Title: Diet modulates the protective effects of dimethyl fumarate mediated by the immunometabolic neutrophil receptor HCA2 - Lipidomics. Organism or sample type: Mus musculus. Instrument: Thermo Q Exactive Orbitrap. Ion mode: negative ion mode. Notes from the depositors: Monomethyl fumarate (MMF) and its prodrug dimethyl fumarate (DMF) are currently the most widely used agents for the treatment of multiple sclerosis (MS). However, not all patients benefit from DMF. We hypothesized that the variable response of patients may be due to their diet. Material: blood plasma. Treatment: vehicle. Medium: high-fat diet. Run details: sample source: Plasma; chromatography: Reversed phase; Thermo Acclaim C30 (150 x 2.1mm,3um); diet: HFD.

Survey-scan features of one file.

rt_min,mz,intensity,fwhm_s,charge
14.64,758.6088,6.1e4,19,1
14.64,1166.6119,5.5e4,10,-
14.64,1098.6250,5.2e4,12,-
14.64,1022.5928,4.9e4,14,-
14.64,1136.4956,3.6e4,11,-
14.67,894.6618,7.2e5,22,1
14.67,1030.6375,8.1e4,16,1
14.67,954.6072,5.1e4,19,1
14.71,914.5526,7.3e5,13,1
14.71,982.5391,5.7e5,10,1
14.71,1050.5271,4.0e5,10,-
14.71,1469.5636,1.4e5,6,-
14.71,824.4709,4.8e4,77,-
14.75,1197.6128,7.9e5,22,1
14.75,704.5613,5.7e5,15,1
14.75,1265.5987,5.6e5,25,1
14.75,1333.5871,3.7e5,11,1
14.75,936.6309,3.6e5,19,1
14.75,1143.6411,3.2e5,19,1
14.75,1075.6557,3.0e5,19,-
14.75,1051.6091,2.7e5,25,-
14.75,2078.2765,2.4e5,16,1
14.75,1401.5760,1.9e5,26,-
14.75,1211.6301,1.8e5,19,1
14.75,1055.6227,1.5e5,16,-
14.75,1146.6136,1.4e5,16,-
14.75,842.6298,1.4e5,16,-
14.75,1072.6022,1.3e5,16,-
14.75,1255.5701,1.1e5,19,-
14.75,1279.6162,1.1e5,22,-
14.81,1942.2972,5.0e5,16,1
14.81,915.6347,4.9e5,19,1
14.81,1591.2491,4.7e5,12,1
14.81,857.6071,4.6e5,16,-
14.81,1524.9138,3.7e5,16,1
14.81,824.6635,3.7e5,13,1
14.81,983.6200,3.2e5,19,-
14.81,1007.6654,3.1e5,19,1
14.81,2010.2867,3.0e5,16,1
14.81,1003.6046,2.4e5,19,1
14.81,802.5626,2.1e5,107,1
14.81,872.6400,2.1e5,15,-
14.81,1682.3246,1.9e5,12,-
14.81,969.6897,1.6e5,16,-
14.81,2686.9661,1.5e5,14,-
14.81,1078.6250,1.5e5,28,-
14.81,2146.2541,1.5e5,16,1
14.81,654.6043,1.3e5,13,-
14.81,1123.6100,9.7e4,16,-
14.85,1645.1186,7.1e5,14,-
14.85,920.6760,7.0e5,17,1
14.85,1645.6207,6.8e5,14,-
14.85,1679.6121,6.5e5,14,-
14.85,742.5398,6.2e5,14,1
14.85,939.6793,6.1e5,19,1
14.85,1204.2829,5.5e5,14,2
14.85,960.7058,5.0e5,14,-
14.85,1238.2762,4.8e5,14,2
14.85,361.1632,4.7e5,34,1
14.85,874.6665,4.2e5,19,1
14.85,901.7031,4.1e5,16,1
14.85,1958.2249,3.7e5,10,-
14.85,2619.9928,3.6e5,14,-
14.85,293.1756,3.6e5,25,-
14.85,2363.5589,3.5e5,14,1
14.85,1273.2734,3.4e5,14,-
14.85,1306.7646,3.2e5,14,-
14.85,650.6102,2.5e5,10,-
14.85,667.5154,2.4e5,150,-
14.85,987.6330,2.0e5,16,-
14.85,2431.5447,1.9e5,14,-
14.85,1564.9070,1.7e5,14,-
14.85,1374.7513,1.5e5,14,-
14.85,696.6150,1.3e5,14,-
14.85,1865.2842,1.3e5,14,-
14.85,788.6193,9.9e4,30,-
14.85,2677.9180,9.7e4,20,-
14.85,1037.6782,9.6e4,16,-
14.91,1618.8777,7.6e5,17,1
14.91,664.5895,6.5e5,11,-
14.91,794.6510,5.5e5,14,-
14.91,1466.9090,4.8e5,14,1
14.91,618.5838,4.3e5,11,-
14.91,798.5643,2.8e5,11,-
14.91,1131.6309,2.6e5,22,-
14.91,942.6545,2.3e5,19,1
14.91,1119.5949,2.0e5,22,-
14.91,1686.8654,1.9e5,17,-
14.91,1076.6579,1.7e5,19,-
14.91,1010.6386,1.6e5,22,1
14.91,2501.5332,1.1e5,20,-
14.98,864.6126,3.8e5,20,1
14.98,1648.3000,1.4e5,16,-
15.04,902.6113,7.2e5,20,1
15.04,1644.3376,6.4e5,12,1
15.04,592.5679,5.6e5,12,-
15.04,774.6026,5.4e5,20,1
15.04,1712.3239,5.1e5,12,1
15.04,1780.3110,4.0e5,12,1
15.04,970.5983,3.5e5,20,1
15.04,1848.2973,2.7e5,12,1
15.04,1916.2867,2.2e5,12,1
15.04,1038.5857,2.1e5,22,1
15.04,928.6275,2.0e5,28,-
15.04,984.6257,1.9e5,36,1
15.04,1188.5864,1.4e5,22,1
15.04,1716.2916,1.4e5,13,-
15.04,628.5448,1.1e5,17,-
15.04,2052.2534,1.1e5,20,-
15.04,1986.2722,8.8e4,20,-
15.04,1107.5799,7.5e4,20,-
15.04,1242.5454,6.0e4,22,-
15.04,1175.5665,5.5e4,22,-
15.09,1686.3081,7.6e5,12,1
15.09,1754.2942,5.8e5,12,1
15.09,821.6323,5.1e5,16,1
15.09,1822.2808,4.6e5,12,1
15.09,1279.8255,4.1e5,12,1
15.09,822.5659,3.6e5,16,1
15.09,1890.2683,3.5e5,12,1
15.09,863.6863,3.5e5,12,1
15.09,913.6679,3.3e5,16,1
15.09,875.6896,2.6e5,12,-
15.09,981.6535,2.3e5,17,1
15.09,1959.2581,2.3e5,12,1
15.09,769.6235,2.1e5,12,-
15.09,1049.6404,2.1e5,17,1
15.09,1052.6115,2.0e5,34,1
15.09,2026.2409,1.9e5,12,1
15.09,1120.5979,1.8e5,36,1
15.09,1117.6279,1.8e5,16,1
15.09,892.6493,1.5e5,22,-
15.09,1690.2726,1.4e5,12,-
15.09,800.6187,1.1e5,24,-
15.09,961.6191,1.1e5,14,-
15.09,1836.2884,1.1e5,12,-
15.09,1079.6452,1.1e5,14,-
15.09,1011.6596,9.8e4,16,-
15.09,1768.2933,9.3e4,12,-
15.09,1973.2707,9.3e4,12,-
15.09,1113.5651,8.0e4,16,-
15.09,997.6186,7.2e4,24,-
15.09,1147.6306,6.4e4,24,-
15.09,735.5024,5.4e4,44,-
15.13,830.6739,6.8e5,12,-
15.13,984.5558,5.6e5,14,1
15.13,1239.5846,4.9e5,22,1
15.13,876.6822,4.5e5,12,1
15.13,1567.2530,4.2e5,12,1
15.13,1052.5423,3.6e5,14,1
15.13,889.6202,3.3e5,17,1
15.13,1635.2352,3.0e5,12,-
15.13,1120.5293,2.5e5,11,1
15.13,957.6069,2.5e5,20,1
15.13,1025.5951,2.4e5,20,-
15.13,1185.6139,1.7e5,16,1
15.13,1093.5809,1.7e5,22,1
15.13,1840.1923,1.6e5,9,-
15.13,1188.5170,1.4e5,14,-
15.13,1253.6023,1.3e5,21,-
15.13,1027.5946,1.2e5,14,-
15.13,2095.2326,1.2e5,14,-
15.13,1321.5909,1.1e5,18,1
15.13,1029.6053,1.0e5,16,-
15.13,2162.2150,9.9e4,11,1
15.13,1904.2718,8.8e4,14,1
15.13,1256.5721,8.7e4,24,1
15.13,1297.5447,7.6e4,18,-
15.13,1165.5795,7.4e4,14,-
15.19,1641.3357,3.5e5,8,1
15.19,734.6317,3.4e5,11,1
15.19,1307.5724,3.3e5,24,1
15.19,883.6927,3.0e5,16,1
15.19,938.7832,2.0e5,8,1
15.19,1846.3002,2.0e5,8,-
15.19,1709.3238,1.7e5,11,1
15.19,682.5746,1.6e5,13,-
15.19,680.6194,1.4e5,14,-
15.19,1161.5704,1.4e5,22,1
15.19,999.5721,1.1e5,14,-
15.19,1229.5557,1.1e5,16,1
15.19,929.6310,1.0e5,24,-
15.19,1256.5037,9.7e4,11,-
15.19,951.6807,7.0e4,11,-
15.19,1215.6237,5.7e4,13,-
15.24,990.6496,5.9e5,13,1
15.24,1102.8520,4.9e5,11,1
15.24,680.5767,4.6e5,11,-
15.24,936.6734,4.2e5,18,1
15.24,707.5960,4.2e5,13,1
15.24,868.6897,2.8e5,13,-
15.24,1375.5601,2.4e5,24,1
15.24,912.6346,2.2e5,26,-
15.24,1443.5476,1.7e5,24,1
15.24,896.6798,1.6e5,20,1
15.24,1058.6366,1.6e5,9,1
15.24,1777.3087,1.6e5,11,1
15.24,972.5693,1.6e5,7,-
15.24,980.6209,1.4e5,16,-
15.24,1004.6640,1.2e5,9,-
